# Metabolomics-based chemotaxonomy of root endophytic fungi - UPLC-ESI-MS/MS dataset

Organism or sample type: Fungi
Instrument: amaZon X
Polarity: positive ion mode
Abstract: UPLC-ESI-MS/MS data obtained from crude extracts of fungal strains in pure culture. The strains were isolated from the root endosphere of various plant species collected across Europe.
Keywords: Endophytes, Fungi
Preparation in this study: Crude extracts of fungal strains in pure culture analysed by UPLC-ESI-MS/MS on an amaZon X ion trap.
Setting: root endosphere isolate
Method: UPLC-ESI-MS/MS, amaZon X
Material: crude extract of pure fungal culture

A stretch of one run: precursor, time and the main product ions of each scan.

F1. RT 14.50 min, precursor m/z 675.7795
m/z (Th)	Relative intensity
388.9766	88
406.2407	34
418.9900	65
419.9099	33
447.2093	27
490.9600	24
541.2600	100
542.2739	50
593.1581	43
657.5446	41

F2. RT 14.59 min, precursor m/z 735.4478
m/z (Th)	Relative intensity
314.9283	39
409.1540	40
501.0544	35
503.2108	52
636.3655	31
653.3031	40
654.0454	100
654.3414	52
655.2568	100
660.2405	37

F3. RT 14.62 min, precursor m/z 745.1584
m/z (Th)	Relative intensity
607.2965	19
608.2988	11
609.3363	6
663.3698	100
664.3211	49
665.3477	10

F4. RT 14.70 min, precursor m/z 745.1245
m/z (Th)	Relative intensity
460.1780	5
607.3901	8
608.2607	15
663.3615	100
663.5662	8
664.4267	61
665.1654	10
665.3536	9
666.3619	6
675.2640	18

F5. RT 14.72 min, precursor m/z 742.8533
m/z (Th)	Relative intensity
607.2471	13
608.3064	6
663.3363	100
664.3355	39

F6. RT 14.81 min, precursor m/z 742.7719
m/z (Th)	Relative intensity
607.2506	10
608.2970	8
663.3504	100
664.3509	37

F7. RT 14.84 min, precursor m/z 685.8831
m/z (Th)	Relative intensity
214.0529	32
407.0390	40
446.9595	48
479.1471	33
496.9598	37
572.3970	36
603.2692	41
603.8712	100
640.2654	38
684.2094	64

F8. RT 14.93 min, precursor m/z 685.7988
m/z (Th)	Relative intensity
329.0533	17
341.2092	16
383.0526	15
403.0217	33
405.8968	60
428.2719	10
540.2443	23
616.4454	100
617.3184	27
670.1777	15

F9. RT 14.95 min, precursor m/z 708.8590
m/z (Th)	Relative intensity
607.2887	27
608.3009	11
609.3394	4
641.5017	10
642.3802	6
663.3704	100
664.3069	28
664.5508	6
665.3152	5

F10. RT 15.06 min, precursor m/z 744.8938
m/z (Th)	Relative intensity
571.3658	10
607.2477	7
663.2803	11
663.4823	20
664.3345	100
665.1970	7
665.4080	15
666.0533	5
676.4912	9
701.2122	11

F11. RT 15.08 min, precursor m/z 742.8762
m/z (Th)	Relative intensity
601.3563	6
607.0687	7
607.2898	15
608.3256	6
609.2892	4
663.3425	100
664.3849	35
665.3334	15

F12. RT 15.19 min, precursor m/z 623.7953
m/z (Th)	Relative intensity
287.2723	55
327.1006	54
339.9903	37
367.0573	39
492.4990	42
519.0544	26
529.2724	28
547.2185	100
547.5149	52
607.1784	47

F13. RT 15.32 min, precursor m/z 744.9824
m/z (Th)	Relative intensity
603.5112	34
608.1005	31
663.8420	39
665.2180	100
666.4915	28
667.1534	42
675.2593	41
697.2772	43
708.3968	39
736.1792	33

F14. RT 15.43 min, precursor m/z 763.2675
m/z (Th)	Relative intensity
413.1690	26
529.2221	92
530.2037	43
531.1483	10
546.7855	10
547.2217	53
548.2103	17
680.4976	12
681.3494	100
682.2897	48

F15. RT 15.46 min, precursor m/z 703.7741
m/z (Th)	Relative intensity
284.9521	22
329.8655	18
388.9339	100
419.0840	28
419.8827	29
551.3333	24
569.2405	97
570.2672	25
685.2083	50
685.4072	51

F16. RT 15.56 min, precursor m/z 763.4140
m/z (Th)	Relative intensity
396.8968	48
413.9948	53
507.1469	40
595.7102	100
667.1962	51
682.1450	84
682.3223	99
682.6601	49
719.3593	44
743.5217	53

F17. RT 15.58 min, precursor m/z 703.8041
m/z (Th)	Relative intensity
251.0532	52
351.0399	30
418.8454	58
421.1468	43
438.9287	40
446.1165	66
449.2786	29
472.2703	100
620.1782	64
621.3949	96

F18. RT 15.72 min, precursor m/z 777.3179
m/z (Th)	Relative intensity
221.9280	75
265.0841	100
439.1154	41
476.0229	83
509.1780	61
621.2730	62
640.4283	68
681.3349	76
695.5846	65
696.2733	56

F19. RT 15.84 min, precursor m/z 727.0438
m/z (Th)	Relative intensity
543.2577	6
547.1793	6
561.2096	8
663.4175	10
664.3626	8
680.7115	10
681.3143	100
682.3746	53
683.3710	9
725.5182	10

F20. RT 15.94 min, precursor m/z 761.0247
m/z (Th)	Relative intensity
344.1962	8
548.2072	11
560.1868	6
562.1814	7
681.3633	100
681.9557	7
682.3551	46
683.1835	13
683.4979	7
741.3451	5

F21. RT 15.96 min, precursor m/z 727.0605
m/z (Th)	Relative intensity
286.9906	11
414.0843	10
473.2413	14
561.2737	23
562.0494	16
680.9057	18
681.3755	94
682.4095	65
683.3055	30
725.4629	100

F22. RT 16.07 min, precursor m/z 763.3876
m/z (Th)	Relative intensity
254.9906	33
437.2097	27
482.1463	21
551.1461	19
624.3975	19
663.2434	32
678.3069	20
681.4934	27
682.2834	40
683.3078	100

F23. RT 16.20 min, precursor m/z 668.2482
m/z (Th)	Relative intensity
586.3143	100
587.3091	71
588.2672	11

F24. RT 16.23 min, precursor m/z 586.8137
m/z (Th)	Relative intensity
474.1404	75
475.1565	38
476.1888	4
530.2059	100
531.2109	42

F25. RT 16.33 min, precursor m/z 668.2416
m/z (Th)	Relative intensity
451.0227	10
531.1473	6
586.3447	62
587.0845	14
587.3442	100
587.9605	7
588.2715	8
588.4955	10
598.2412	6
666.4293	6

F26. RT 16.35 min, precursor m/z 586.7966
m/z (Th)	Relative intensity
199.0533	10
238.0924	10
330.0219	11
348.8433	31
403.0341	13
474.1572	73
475.2282	50
504.0531	32
530.1616	100
530.4128	16

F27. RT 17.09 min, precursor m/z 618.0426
m/z (Th)	Relative intensity
305.0512	9
338.8636	10
339.1240	5
361.1664	100
470.0530	53
511.1779	13
534.3258	13
537.1772	18

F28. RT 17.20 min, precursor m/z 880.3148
m/z (Th)	Relative intensity
273.2093	27
523.4360	44
597.3793	81
598.4525	69
599.3905	88
600.3032	45
600.4261	27
623.3047	100
624.3688	48
625.3817	46
